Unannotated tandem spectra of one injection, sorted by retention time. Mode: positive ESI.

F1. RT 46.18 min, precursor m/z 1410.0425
- Low abundance: 732.552
- Less abundant: 718.549 / 719.564 / 720.572 / 888.604 / 889.627 / 1351.000
- Abundant: 704.589 / 705.559 / 706.524

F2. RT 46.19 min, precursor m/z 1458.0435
- Low abundance: 694.576 / 887.558 / 962.701 / 963.628
- Less abundant: 692.592 / 693.560 / 718.562 / 768.550 / 792.576 / 793.591 / 794.581 / 937.726 / 1399.014
- Abundant: 678.534 / 679.524 / 680.512 / 704.502 / 754.516 / 778.533 / 779.555 / 780.535

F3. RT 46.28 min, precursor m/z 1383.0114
- Low abundance: 861.550 / 862.642
- Less abundant: 692.517 / 693.526 / 718.558 / 719.637 / 887.589 / 888.543 / 1324.044
- Abundant: 678.525 / 679.528 / 704.510 / 705.525

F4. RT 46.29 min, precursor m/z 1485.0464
- Low abundance: 680.499 / 792.629
- Less abundant: 679.490 / 718.595 / 719.533 / 720.517 / 793.648 / 794.579 / 795.551 / 805.551 / 806.629 / 807.649 / 963.653 / 1426.144
- Abundant: 704.546 / 705.517 / 706.519 / 707.507 / 778.547 / 779.526 / 780.531 / 781.543

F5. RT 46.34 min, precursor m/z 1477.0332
- Less abundant: 692.695 / 701.550 / 760.565 / 793.482 / 955.892 / 956.783 / 959.616 / 1087.204
- Abundant: 678.567 / 679.606 / 704.571 / 705.663 / 772.592 / 773.724 / 776.642 / 798.609 / 799.631 / 982.512 / 1011.464 / 1124.983 / 1224.825 / 1417.958

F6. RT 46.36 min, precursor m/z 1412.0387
- Low abundance: 718.474 / 722.527 / 804.539 / 890.684
- Less abundant: 678.511 / 719.512 / 720.551 / 721.527 / 734.535 / 889.567 / 1352.928
- Abundant: 704.527 / 705.542 / 706.508 / 707.533 / 708.531

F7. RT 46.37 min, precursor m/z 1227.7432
- Low abundance: 506.568 / 522.545 / 525.720 / 705.482 / 732.669 / 734.402 / 845.519 / 999.571 / 1167.856
- Less abundant: 524.435 / 648.310 / 707.755 / 728.572 / 961.583 / 1193.080 / 1209.940
- Abundant: 704.546 / 807.688

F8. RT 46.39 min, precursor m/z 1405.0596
- Low abundance: 715.584
- Less abundant: 718.566
- Abundant: 701.606 / 704.546 / 887.576

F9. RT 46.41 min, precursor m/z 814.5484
- Low abundance: 184.947
- Less abundant: 627.564 / 628.579 / 782.676 / 796.684
- Abundant: 184.023 / 544.359 / 629.581 / 673.617

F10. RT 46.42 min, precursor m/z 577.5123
- Low abundance: 121.108 / 123.034 / 137.076 / 149.035 / 163.147 / 165.157 / 177.173 / 191.173 / 221.099 / 285.261 / 297.217 / 323.215 / 559.524
- Less abundant: 151.142 / 247.181 / 503.478
- Abundant: 239.219 / 265.186 / 321.233 / 577.505

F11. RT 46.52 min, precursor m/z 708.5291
- Less abundant: 124.999 / 187.080
- Abundant: 184.072 / 185.075 / 186.076

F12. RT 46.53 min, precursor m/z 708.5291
- Less abundant: 187.017 / 690.485
- Abundant: 183.997 / 184.977 / 186.019

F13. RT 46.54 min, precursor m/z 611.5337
- Less abundant: 157.167 / 184.172 / 225.171 / 272.337 / 287.270 / 290.316 / 358.076 / 372.372 / 564.154 / 579.206
- Abundant: 269.201 / 270.258 / 281.251 / 282.272 / 307.380 / 308.310 / 355.107 / 356.066 / 357.038 / 563.124 / 594.552 / 595.248

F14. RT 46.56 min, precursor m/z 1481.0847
- Low abundance: 802.451 / 864.845 / 882.711 / 1422.263
- Less abundant: 704.625 / 705.613 / 777.542 / 793.802 / 904.697 / 1092.897 / 1129.239 / 1476.008
- Abundant: 701.669 / 702.530 / 703.822 / 776.749 / 778.598 / 779.589 / 780.586 / 961.718 / 962.605 / 963.731

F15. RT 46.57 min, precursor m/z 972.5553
- Less abundant: 254.171 / 323.198 / 410.022 / 428.246 / 533.357 / 569.844 / 584.645 / 611.672 / 642.623 / 644.380 / 675.424 / 679.331 / 701.635 / 707.632 / 769.728 / 848.203 / 911.841
- Abundant: 550.655 / 568.701 / 700.196 / 778.666 / 954.656

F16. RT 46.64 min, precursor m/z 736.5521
- Low abundance: 186.037 / 596.108 / 677.545
- Less abundant: 185.007 / 678.571 / 718.503
- Abundant: 183.998 / 551.473 / 595.454

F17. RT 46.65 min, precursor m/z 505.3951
- Less abundant: 223.101 / 281.072 / 284.004 / 295.265 / 341.041 / 343.029 / 344.064 / 400.925 / 403.405 / 418.121 / 431.270 / 463.484 / 470.369
- Abundant: 221.125 / 282.089 / 283.069 / 417.137 / 446.127 / 447.234 / 460.323 / 487.488 / 488.933

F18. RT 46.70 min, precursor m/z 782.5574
- Low abundance: 700.529 / 723.624 / 764.503
- Less abundant: 185.002 / 186.072
- Abundant: 184.021 / 641.556

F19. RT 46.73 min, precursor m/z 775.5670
- Low abundance: 185.014 / 716.560
- Less abundant: 590.474 / 757.552
- Abundant: 184.053

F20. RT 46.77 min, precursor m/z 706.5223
- Less abundant: 186.076
- Abundant: 184.072 / 185.075

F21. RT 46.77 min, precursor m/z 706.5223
- Less abundant: 185.972
- Abundant: 183.968 / 184.952

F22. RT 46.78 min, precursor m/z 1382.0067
- Low abundance: 677.536 / 679.376
- Less abundant: 692.468 / 705.517 / 718.606 / 861.588 / 887.574 / 1322.976
- Abundant: 678.523 / 704.511

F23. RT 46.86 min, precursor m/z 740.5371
- Low abundance: 285.189 / 568.609 / 604.676
- Less abundant: 364.275 / 377.310 / 571.526 / 617.521 / 681.406 / 723.410
- Abundant: 183.996 / 599.505 / 722.521

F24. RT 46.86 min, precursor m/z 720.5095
- Low abundance: 535.573 / 537.452
- Less abundant: 661.549
- Abundant: 184.041 / 702.523

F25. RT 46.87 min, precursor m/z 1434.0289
- Low abundance: 888.702 / 913.607
- Less abundant: 718.602 / 719.652 / 720.588 / 742.624 / 743.622 / 744.625 / 912.674 / 1374.919
- Abundant: 704.559 / 705.555 / 706.542 / 728.563 / 729.532 / 730.550

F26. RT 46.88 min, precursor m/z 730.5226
- Low abundance: 124.999
- Less abundant: 186.076
- Abundant: 184.072 / 185.075

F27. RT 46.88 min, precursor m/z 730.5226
- Low abundance: 671.479
- Less abundant: 185.972
- Abundant: 183.991 / 184.982

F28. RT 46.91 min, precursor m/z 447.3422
- Less abundant: 85.106 / 99.104 / 148.990
- Abundant: 141.112 / 289.047 / 307.187

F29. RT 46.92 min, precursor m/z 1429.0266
- Low abundance: 702.470 / 715.530 / 1172.840
- Less abundant: 646.614 / 704.537 / 751.663 / 1076.619 / 1370.420
- Abundant: 701.695 / 728.053 / 728.656 / 831.483 / 911.651 / 1077.740 / 1168.397

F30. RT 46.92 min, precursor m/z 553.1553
- Low abundance: 151.161 / 503.108
- Less abundant: 123.035 / 124.010 / 125.106 / 137.177 / 222.280 / 241.224 / 297.359 / 536.012
- Abundant: 237.068 / 238.074 / 239.242 / 240.192 / 504.099

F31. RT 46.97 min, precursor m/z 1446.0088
- Low abundance: 494.346 / 679.476 / 683.249 / 701.673 / 717.692 / 720.353 / 728.704 / 729.497 / 740.709 / 766.711 / 767.929 / 781.462 / 887.438 / 928.420
- Less abundant: 718.675 / 732.546 / 756.788 / 877.602 / 925.661 / 1386.989
- Abundant: 704.663 / 742.663

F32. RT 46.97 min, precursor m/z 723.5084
- Low abundance: 153.824 / 221.753 / 248.795 / 270.307 / 363.681 / 412.772 / 416.923 / 535.379 / 603.010 / 707.594 / 713.385
- Less abundant: 146.980 / 185.075 / 450.299 / 476.311 / 664.464
- Abundant: 184.071 / 540.470

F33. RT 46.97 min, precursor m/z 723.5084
- Low abundance: 184.984 / 450.285 / 596.613 / 609.605 / 706.520
- Less abundant: 184.063 / 476.444 / 540.656 / 665.474 / 705.527
- Abundant: 664.452

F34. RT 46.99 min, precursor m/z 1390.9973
- Low abundance: 678.595 / 702.626 / 752.115 / 780.750 / 785.271 / 828.493 / 972.020 / 1333.154 / 1373.864
- Less abundant: 703.622 / 718.612 / 726.520 / 885.854 / 887.675 / 919.709 / 1158.010 / 1274.853 / 1288.099 / 1333.909
- Abundant: 688.651 / 704.529

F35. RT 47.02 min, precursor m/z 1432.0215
- Low abundance: 887.691
- Less abundant: 718.596 / 742.529 / 911.549 / 1372.980
- Abundant: 704.522 / 728.519

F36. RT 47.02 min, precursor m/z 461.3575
- Low abundance: 167.092 / 289.812
- Less abundant: 148.966
- Abundant: 85.116 / 99.057 / 141.081 / 155.068 / 289.065 / 303.086 / 307.163 / 321.249

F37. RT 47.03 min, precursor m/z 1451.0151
- Less abundant: 417.157 / 701.750 / 723.381 / 772.633 / 778.559 / 828.415 / 881.830 / 892.789 / 1120.451 / 1174.930 / 1222.831
- Abundant: 564.727 / 677.702 / 704.665 / 705.541 / 722.461 / 746.668 / 747.599 / 833.691 / 889.694 / 1099.022 / 1174.153

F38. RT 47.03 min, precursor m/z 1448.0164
- Low abundance: 769.741
- Less abundant: 643.782 / 722.290 / 726.616 / 728.336 / 748.625 / 756.658 / 758.408 / 782.860 / 1041.995
- Abundant: 704.552 / 705.623 / 706.801 / 720.504 / 742.550 / 743.864 / 744.606 / 1290.101 / 1368.584 / 1389.037

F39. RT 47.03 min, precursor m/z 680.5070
- Low abundance: 124.999
- Less abundant: 186.076
- Abundant: 184.072 / 185.075

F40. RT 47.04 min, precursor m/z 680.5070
- Less abundant: 186.014
- Abundant: 184.047 / 185.001

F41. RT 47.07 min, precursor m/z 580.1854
- Less abundant: 122.073 / 160.094 / 215.112 / 237.022 / 248.230 / 249.212 / 482.905 / 503.336 / 561.523 / 563.370
- Abundant: 184.012 / 239.263 / 240.266 / 241.213 / 265.316 / 266.219 / 267.296 / 322.300 / 323.225 / 520.471 / 522.487 / 562.545

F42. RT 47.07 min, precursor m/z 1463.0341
- Less abundant: 706.710 / 708.453 / 718.801 / 733.578 / 742.656 / 749.680 / 754.612 / 757.524 / 772.735 / 784.658 / 785.633 / 942.295 / 1376.066
- Abundant: 704.504 / 705.537 / 728.641 / 729.453 / 734.610 / 735.627 / 758.541 / 759.568 / 1403.954

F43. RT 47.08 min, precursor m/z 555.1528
- Less abundant: 241.158 / 242.243 / 505.102 / 536.747
- Abundant: 237.028 / 238.029 / 239.055 / 240.039 / 506.085 / 538.016

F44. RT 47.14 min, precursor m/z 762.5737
- Low abundance: 582.588 / 622.262 / 744.438
- Less abundant: 706.466
- Abundant: 184.047 / 577.559 / 621.514 / 704.548

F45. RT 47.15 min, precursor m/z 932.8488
- Low abundance: 873.632 / 915.511
- Less abundant: 283.016 / 651.614 / 874.740 / 914.613
- Abundant: 627.704 / 673.626

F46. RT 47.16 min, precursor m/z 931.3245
- Low abundance: 470.547 / 483.254 / 551.476 / 563.690 / 593.532 / 748.507
- Less abundant: 608.563 / 610.471 / 652.765 / 704.690 / 705.497 / 832.699 / 849.561 / 859.709 / 870.663 / 871.748 / 896.733 / 912.610 / 913.764 / 914.558
- Abundant: 872.543 / 873.611

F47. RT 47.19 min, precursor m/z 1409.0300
- Low abundance: 887.596 / 1350.048
- Less abundant: 718.559 / 719.572 / 888.599
- Abundant: 704.528 / 705.547

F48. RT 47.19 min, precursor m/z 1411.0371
- Less abundant: 718.622 / 719.565 / 720.526 / 721.586 / 888.746 / 889.638 / 890.693 / 1352.089
- Abundant: 704.546 / 705.561 / 706.560 / 707.560

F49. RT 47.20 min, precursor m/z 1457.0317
- Low abundance: 678.497 / 742.531 / 744.649 / 780.517
- Less abundant: 718.609 / 743.604 / 768.510 / 887.592 / 937.615 / 1399.021
- Abundant: 704.550 / 728.519 / 729.519 / 730.553 / 754.510

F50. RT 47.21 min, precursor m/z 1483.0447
- Low abundance: 679.599 / 743.648 / 804.468 / 887.671
- Less abundant: 678.663 / 718.540 / 719.559 / 769.625 / 780.351 / 792.497 / 793.639 / 805.548 / 962.714 / 1423.975
- Abundant: 704.507 / 705.545 / 728.546 / 729.528 / 754.562 / 755.550 / 778.514 / 779.532

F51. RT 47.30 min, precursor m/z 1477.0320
- Low abundance: 750.725 / 776.512 / 790.784 / 860.651 / 958.980 / 1201.998
- Less abundant: 751.744 / 778.650 / 789.101 / 789.702 / 887.613 / 888.921 / 961.650 / 1202.830 / 1420.179
- Abundant: 704.578 / 705.597 / 774.602 / 775.528

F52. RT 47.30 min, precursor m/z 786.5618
- Less abundant: 184.033 / 728.533
- Abundant: 601.526 / 645.513

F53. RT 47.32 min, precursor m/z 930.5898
- Low abundance: 546.385 / 737.504 / 745.837 / 894.748
- Less abundant: 469.419 / 470.416 / 484.444 / 609.590 / 625.515 / 633.885 / 653.679 / 670.584 / 705.535 / 736.545 / 847.615 / 870.479 / 898.584 / 911.720 / 913.748
- Abundant: 483.483 / 872.635 / 912.763

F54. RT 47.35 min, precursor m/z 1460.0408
- Low abundance: 888.680 / 889.651 / 938.644 / 939.657
- Less abundant: 718.618 / 719.632 / 720.645 / 728.631 / 729.635 / 730.581 / 731.534 / 732.640 / 768.658 / 769.591 / 770.638 / 1401.076
- Abundant: 704.557 / 705.556 / 706.547 / 754.571 / 755.561 / 756.563

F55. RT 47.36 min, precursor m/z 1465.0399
- Less abundant: 469.423 / 718.770 / 728.703 / 729.669 / 730.454 / 734.433 / 737.492 / 749.530 / 759.754 / 787.868 / 790.863 / 944.704 / 1149.536 / 1208.830 / 1210.975
- Abundant: 704.695 / 705.576 / 719.676 / 735.721 / 760.613 / 761.630 / 896.456

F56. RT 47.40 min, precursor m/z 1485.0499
- Low abundance: 888.646
- Less abundant: 728.718 / 744.634 / 745.587 / 757.674 / 768.704 / 769.610 / 779.554 / 794.625 / 887.754 / 914.648 / 1426.013
- Abundant: 704.560 / 705.610 / 729.605 / 730.537 / 731.610 / 754.524 / 755.614 / 756.620 / 780.564 / 781.585

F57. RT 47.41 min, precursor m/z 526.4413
- Low abundance: 247.247 / 385.349 / 492.269
- Less abundant: 229.773 / 263.278 / 508.382 / 526.448
- Abundant: 229.134 / 337.244 / 491.463 / 509.452

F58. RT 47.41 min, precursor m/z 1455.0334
- Low abundance: 568.567 / 704.680 / 705.628 / 765.892 / 775.589 / 777.842 / 1396.194
- Less abundant: 678.580 / 700.606 / 715.515 / 720.708 / 727.427 / 750.036 / 750.809 / 751.450 / 935.222 / 936.507 / 1262.980
- Abundant: 701.663 / 754.557 / 937.590

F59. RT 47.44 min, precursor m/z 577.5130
- Low abundance: 121.117 / 123.140 / 135.031 / 137.077 / 149.088 / 163.078 / 165.153 / 191.219 / 221.252 / 237.132 / 266.000 / 303.370 / 388.295 / 559.505
- Less abundant: 151.151 / 247.209 / 321.228 / 503.492 / 560.519
- Abundant: 239.165 / 265.194 / 577.506

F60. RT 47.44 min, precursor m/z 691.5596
- Less abundant: 186.076
- Abundant: 184.072 / 185.075

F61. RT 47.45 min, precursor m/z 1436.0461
- Low abundance: 679.902 / 708.518 / 888.677 / 914.707 / 1376.006
- Less abundant: 707.494 / 718.621 / 719.591 / 720.527 / 728.662 / 729.552 / 744.704 / 745.665 / 746.649 / 915.658 / 1377.020
- Abundant: 704.543 / 705.536 / 706.578 / 730.577 / 731.548 / 732.567

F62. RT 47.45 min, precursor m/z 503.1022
- Less abundant: 221.082 / 239.093 / 326.963 / 341.015 / 359.025 / 415.034
- Abundant: 149.044 / 167.054 / 281.049 / 299.059 / 344.974

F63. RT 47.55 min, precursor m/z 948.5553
- Less abundant: 303.290 / 603.777 / 634.396 / 645.463 / 647.389 / 794.661 / 912.645
- Abundant: 659.280 / 706.290 / 754.605 / 764.480 / 798.725 / 832.487 / 844.518 / 886.242 / 889.632 / 890.783 / 898.957 / 904.673 / 906.578 / 930.554 / 931.410

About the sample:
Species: Mus musculus
Run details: strain: C57BL/6J; method: LC-MS/MS lipidomics, HSS T3 column, Velos Orbitrap, positive mode; material: lung
Dataset: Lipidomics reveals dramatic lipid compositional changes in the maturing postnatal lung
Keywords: lipidomics, metabolomics, lung, development, proteomics
MassIVE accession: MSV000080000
